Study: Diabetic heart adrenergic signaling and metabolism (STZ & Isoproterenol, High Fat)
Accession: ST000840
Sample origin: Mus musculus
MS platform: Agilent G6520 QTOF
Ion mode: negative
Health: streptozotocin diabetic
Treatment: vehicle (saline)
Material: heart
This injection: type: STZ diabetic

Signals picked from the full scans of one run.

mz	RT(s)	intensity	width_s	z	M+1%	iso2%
801.451	1842	9.3e2	10	-	-	-
479.160	1843	9.4e2	37	-	-	-
766.522	1843	8.3e2	8	-	-	-
846.511	1844	1.4e3	20	-	-	-
995.984	1845	1.4e3	259	-	-	-
834.546	1845	9.6e2	8	-	-	-
700.487	1845	8.7e2	28	-	-	-
779.467	1846	2.8e3	215	-	-	-
247.036	1847	1.1e3	13	-	-	-
316.869	1847	8.9e2	37	-	-	-
802.525	1848	1.2e3	41	-	-	-
284.258	1849	9.1e2	23	-	-	-
331.256	1850	1.5e3	150	1	36	-
232.914	1852	1.1e3	18	-	-	-
805.487	1852	8.5e2	10	-	-	-
778.508	1855	9.2e2	8	-	-	-
422.217	1855	8.1e2	57	-	-	-
406.146	1856	2.7e3	233	1	31	-
804.493	1857	9.5e2	9	-	-	-
846.529	1858	1.5e3	16	-	-	-
233.035	1861	1.1e3	21	-	-	-
845.534	1862	1.5e3	36	-	-	-
769.487	1862	1.4e3	20	-	-	-
801.457	1862	1.0e3	40	-	-	-
822.549	1862	8.6e2	5	-	-	-
711.923	1862	7.9e2	37	-	-	-
777.509	1863	1.2e3	13	-	-	-
781.476	1863	7.9e2	11	-	-	-
732.525	1865	1.1e3	23	1	46	-
822.538	1866	9.1e2	4	-	-	-
1121.990	1867	9.2e2	284	-	-	-
793.546	1869	2.3e3	153	-	-	-
693.959	1869	8.2e2	10	-	-	-
890.529	1870	1.0e3	61	-	-	-
838.536	1871	3.7e3	68	1	58	-
232.915	1872	1.2e3	64	-	-	-
586.481	1876	8.4e2	50	-	-	-
744.532	1878	9.3e2	68	-	-	-
391.274	1878	9.1e2	102	-	-	-
769.505	1879	1.7e3	88	-	-	-
777.523	1879	1.3e3	30	-	-	-
407.143	1879	1.1e3	75	-	-	-
443.118	1880	1.8e3	190	-	-	-
637.189	1881	1.2e3	119	-	-	-
959.948	1882	1.4e3	444	-	-	-
778.523	1882	1.1e3	26	-	-	-
208.063	1882	1.0e3	184	-	-	-
780.491	1883	9.0e2	14	-	-	-
233.037	1884	8.5e2	16	-	-	-
792.543	1885	4.2e3	144	-	-	-
732.521	1886	1.3e3	36	-	-	-
770.510	1887	1.3e3	102	-	-	-
316.869	1889	8.5e2	49	-	-	-
674.467	1890	1.3e3	103	-	-	-
723.480	1890	9.2e2	32	-	-	-
289.050	1891	1.0e3	77	-	-	-
755.469	1891	9.4e2	8	-	-	-
802.539	1891	9.2e2	27	-	-	-
831.476	1891	8.3e2	19	-	-	-
873.560	1891	8.1e2	21	-	-	-
744.532	1892	1.0e3	14	-	-	-
819.564	1894	2.3e3	180	-	-	-
809.550	1895	1.0e3	7	-	-	-
747.736	1895	8.1e2	8	-	-	-
586.479	1895	8.0e2	38	1	45	-
1025.334	1896	1.3e3	64	-	-	-
675.465	1897	8.7e2	83	-	-	-
303.220	1899	1.2e3	12	-	-	-
779.477	1900	1.2e3	7	-	-	-
759.543	1900	9.8e2	59	-	-	-
247.038	1900	9.4e2	53	-	-	-
519.096	1901	9.8e2	55	-	-	-
802.548	1901	8.2e2	8	-	-	-
1023.333	1902	1.5e3	83	-	-	-
832.548	1902	1.3e3	17	-	-	-
744.532	1902	1.1e3	52	-	-	-
739.488	1904	2.7e3	88	-	-	-
673.461	1905	2.3e3	110	-	-	-
809.561	1905	1.1e3	29	-	-	-
303.222	1906	1.1e3	65	-	-	-
1024.337	1907	1.3e3	72	-	-	-
700.487	1908	1.4e3	118	-	-	-
1026.333	1908	9.4e2	50	-	-	-
779.485	1909	1.1e3	22	-	-	-
781.477	1909	8.5e2	26	-	-	-
745.477	1910	8.4e2	10	-	-	-
768.510	1914	2.9e3	125	-	-	-
325.019	1914	8.4e2	37	-	-	-
247.039	1915	9.5e2	9	-	-	-
695.447	1917	7.9e2	133	-	-	-
885.524	1918	2.9e3	48	1	60	22
732.508	1919	1.2e3	42	1	46	-
146.022	1919	1.0e3	154	-	-	-
465.112	1920	1.3e3	51	-	-	-
865.543	1920	9.8e2	33	-	-	-
303.222	1923	1.1e3	77	-	-	-
758.545	1925	1.9e3	114	-	-	-
805.461	1925	1.3e3	97	-	-	-
745.457	1925	1.1e3	20	-	-	-
330.968	1925	8.0e2	15	-	-	-
804.453	1928	2.2e3	73	-	-	-
745.466	1929	1.0e3	12	-	-	-
848.547	1930	9.8e2	56	-	-	-
807.453	1932	1.1e3	51	-	-	-
256.227	1933	1.5e3	229	-	-	-
766.508	1934	1.8e3	65	-	-	-
702.482	1934	1.0e3	99	-	-	-
138.935	1934	8.8e2	81	-	-	-
786.483	1934	7.9e2	83	-	-	-
208.061	1935	8.5e2	15	-	-	-
753.455	1935	8.1e2	23	-	-	-
124.002	1935	8.1e2	40	-	-	-
852.543	1935	7.9e2	23	-	-	-
285.089	1936	1.3e3	212	-	-	-
284.258	1936	8.0e2	78	-	-	-
637.190	1937	8.6e2	44	-	-	-
732.519	1938	8.5e2	9	-	-	-
592.346	1938	8.5e2	75	-	-	-
701.477	1939	1.6e3	133	-	-	-
765.504	1943	4.3e3	95	-	-	-
327.221	1943	1.6e3	90	-	-	-
211.071	1944	1.7e3	211	-	-	-
732.506	1944	1.1e3	7	-	-	-
233.036	1944	9.7e2	38	-	-	-
329.239	1945	1.6e3	97	-	-	-
289.048	1945	1.2e3	22	-	-	-
120.033	1945	9.1e2	66	-	-	-
763.484	1945	8.4e2	4	-	-	-
601.216	1945	8.0e2	69	1	39	-
781.485	1945	8.0e2	15	-	-	-
831.471	1947	1.0e3	89	-	-	-
675.489	1947	1.0e3	11	-	-	-
797.531	1947	9.1e2	33	-	-	-
752.522	1948	7.9e2	26	-	-	-
253.208	1949	9.5e2	82	-	-	-
345.070	1949	7.9e2	11	-	-	-
232.991	1950	1.0e3	46	-	-	-
232.914	1950	8.6e2	32	-	-	-
519.092	1951	9.4e2	14	1	48	-
834.509	1953	1.1e3	28	-	-	-
741.498	1954	1.0e3	12	-	-	-
407.144	1954	9.4e2	38	-	-	-
479.162	1954	8.4e2	118	-	-	-
797.523	1955	9.0e2	52	-	-	-
769.514	1956	1.0e3	35	-	-	-
271.089	1956	8.0e2	28	-	-	-
830.467	1958	1.8e3	76	-	-	-
465.112	1958	1.3e3	58	1	48	-
873.566	1958	1.2e3	83	-	-	-
658.549	1958	7.8e2	7	-	-	-
282.242	1959	1.2e3	122	-	-	-
146.021	1959	8.8e2	27	-	-	-
592.549	1962	1.3e3	151	-	-	-
275.095	1964	7.9e2	14	-	-	-
284.255	1965	8.2e2	32	-	-	-
878.566	1967	1.0e3	152	-	-	-
753.448	1967	8.2e2	12	-	-	-
519.097	1968	8.0e2	17	-	-	-
841.551	1970	1.4e3	155	-	-	-
852.544	1970	8.1e2	50	-	-	-
676.500	1972	7.9e2	36	-	-	-
208.063	1973	9.2e2	94	-	-	-
854.544	1973	8.8e2	109	1	52	-
779.522	1973	8.5e2	17	-	-	-
965.975	1974	1.6e3	272	-	-	-
247.037	1974	1.2e3	65	-	-	-
784.558	1974	9.4e2	27	-	-	-
872.565	1976	3.9e3	134	1	30	-
848.550	1976	1.7e3	42	-	-	-
289.050	1976	1.0e3	26	-	-	-
284.256	1976	1.0e3	31	-	-	-
840.545	1977	2.4e3	164	-	-	-
715.490	1978	2.2e3	51	1	40	-
741.504	1979	1.7e3	63	-	-	-
834.500	1980	8.9e2	5	-	-	-
682.563	1980	8.2e2	67	1	61	-
780.517	1981	9.0e2	13	-	-	-
275.097	1981	8.9e2	38	-	-	-
703.473	1981	8.4e2	50	-	-	-
745.461	1982	1.2e3	99	-	-	-
816.542	1983	9.0e2	15	-	-	-
636.192	1983	8.6e2	53	-	-	-
778.520	1984	2.4e3	69	1	39	-
232.991	1984	1.0e3	14	-	-	-
232.912	1984	8.4e2	10	-	-	-
740.501	1985	3.7e3	53	-	-	-
802.544	1987	9.5e2	80	-	-	-
232.994	1987	8.9e2	7	-	-	-
233.035	1987	8.3e2	15	-	-	-
247.035	1988	1.0e3	16	-	-	-
828.967	1991	1.2e3	85	-	-	-
753.456	1992	8.2e2	37	-	-	-
808.556	1993	2.8e3	119	1	62	-
755.465	1993	1.4e3	103	-	-	-
758.521	1995	7.9e2	5	-	-	-
316.869	1996	9.1e2	76	-	-	-
232.914	1996	8.1e2	26	-	-	-
897.581	1998	1.5e3	101	-	-	-
654.539	1998	1.0e3	10	-	-	-
637.189	1998	9.3e2	47	1	52	-
819.562	1998	8.1e2	5	-	-	-
781.486	1999	9.5e2	34	-	-	-
657.552	1999	8.0e2	45	-	-	-
303.222	2001	7.9e2	23	-	-	-
654.460	2002	1.1e3	21	-	-	-
289.048	2002	9.1e2	13	-	-	-
938.972	2003	1.1e3	150	-	-	-
780.522	2003	8.4e2	29	-	-	-
656.558	2003	1.2e3	6	-	-	-
798.515	2003	7.8e2	19	-	-	-
247.037	2005	1.2e3	18	-	-	-
819.567	2006	9.2e2	25	-	-	-
138.936	2006	8.6e2	29	-	-	-
755.478	2008	1.2e3	24	-	-	-
465.118	2008	1.0e3	19	-	-	-
233.035	2008	8.8e2	22	-	-	-
282.241	2009	1.1e3	42	-	-	-
232.992	2009	8.7e2	20	-	-	-
636.194	2010	8.1e2	20	-	-	-
256.229	2012	1.2e3	18	-	-	-
711.921	2013	8.5e2	102	-	-	-
758.512	2014	8.7e2	17	-	-	-
259.913	2014	8.1e2	49	-	-	-
680.556	2015	7.8e2	28	-	-	-
864.550	2017	1.3e3	28	-	-	-
991.926	2017	8.7e2	200	-	-	-
247.039	2018	1.3e3	7	-	-	-
849.574	2019	8.9e2	38	-	-	-
465.113	2021	1.1e3	12	-	-	-
766.514	2024	1.1e3	63	-	-	-
676.502	2025	1.5e3	67	-	-	-
330.970	2025	8.5e2	8	-	-	-
331.259	2026	1.2e3	14	-	-	-
771.548	2026	1.0e3	66	-	-	-
804.547	2027	9.3e2	9	-	-	-
758.493	2027	9.1e2	64	-	-	-
257.916	2027	8.4e2	34	-	-	-
866.540	2028	2.0e3	73	1	56	-
864.553	2029	1.5e3	39	-	-	-
841.529	2029	9.8e2	16	-	-	-
232.996	2029	8.6e2	7	-	-	-
762.497	2031	8.1e2	40	-	-	-
784.560	2032	3.0e3	78	1	53	-
325.023	2033	8.2e2	19	-	-	-
823.542	2034	2.2e3	91	-	-	-
247.036	2035	1.4e3	46	-	-	-
780.531	2037	9.8e2	13	-	-	-
880.558	2038	9.1e2	57	1	71	-
325.019	2039	9.4e2	9	-	-	-
233.031	2039	8.1e2	24	-	-	-
817.554	2040	1.3e3	70	-	-	-
754.518	2042	1.2e3	68	-	-	-
683.564	2043	7.8e2	30	-	-	-
770.544	2044	1.6e3	96	-	-	-
271.091	2044	8.6e2	92	-	-	-
721.459	2047	1.4e3	76	-	-	-
422.218	2047	9.4e2	57	-	-	-
824.545	2049	8.5e2	34	-	-	-
197.800	2049	8.3e2	52	-	-	-
406.146	2050	1.2e3	57	-	-	-
766.513	2050	1.1e3	53	-	-	-
465.117	2050	9.9e2	11	-	-	-
380.963	2050	8.8e2	54	-	-	-
849.583	2050	7.9e2	32	-	-	-
289.048	2053	1.1e3	39	-	-	-
657.546	2053	1.0e3	29	-	-	-
232.994	2054	8.4e2	11	-	-	-
683.565	2056	7.8e2	10	-	-	-
747.489	2056	7.8e2	35	-	-	-
658.551	2059	9.7e2	18	-	-	-
680.552	2061	1.3e3	35	-	-	-
655.531	2061	1.1e3	10	-	-	-
779.544	2061	9.6e2	27	-	-	-
289.051	2063	1.1e3	19	-	-	-
680.557	2065	1.5e3	9	-	-	-
232.916	2065	1.1e3	64	-	-	-
232.993	2067	1.1e3	36	-	-	-
753.515	2067	9.2e2	52	-	-	-
883.558	2068	8.1e2	69	-	-	-
657.545	2069	1.0e3	8	-	-	-
233.037	2069	8.3e2	33	-	-	-
824.535	2069	7.9e2	16	-	-	-
194.900	2069	7.9e2	8	-	-	-
685.579	2070	8.8e2	22	-	-	-
325.021	2071	9.1e2	39	-	-	-
808.548	2071	8.9e2	14	-	-	-
208.065	2071	7.9e2	13	-	-	-
247.034	2072	1.0e3	8	-	-	-
681.542	2072	1.0e3	17	-	-	-
676.481	2073	1.9e3	29	-	-	-
391.274	2073	9.8e2	100	-	-	-
247.038	2074	1.2e3	21	-	-	-
840.536	2074	8.3e2	17	-	-	-
700.493	2075	1.5e3	121	-	-	-
670.567	2076	1.6e3	47	-	-	-
367.230	2076	9.6e2	40	-	-	-
654.528	2077	3.2e3	19	-	-	-
681.550	2079	1.1e3	15	-	-	-
676.469	2082	2.4e3	15	-	-	-
753.506	2083	8.8e2	12	-	-	-
808.544	2083	8.0e2	17	-	-	-
331.256	2085	1.4e3	60	-	-	-
194.898	2086	8.9e2	6	-	-	-
658.552	2087	9.3e2	6	-	-	-
777.533	2088	9.8e2	33	-	-	-
683.549	2089	1.0e3	21	-	-	-
681.547	2090	1.1e3	6	-	-	-
422.213	2091	9.8e2	17	-	-	-
309.214	2093	8.7e2	18	-	-	-
702.479	2095	1.3e3	12	-	-	-
271.093	2096	7.9e2	6	-	-	-
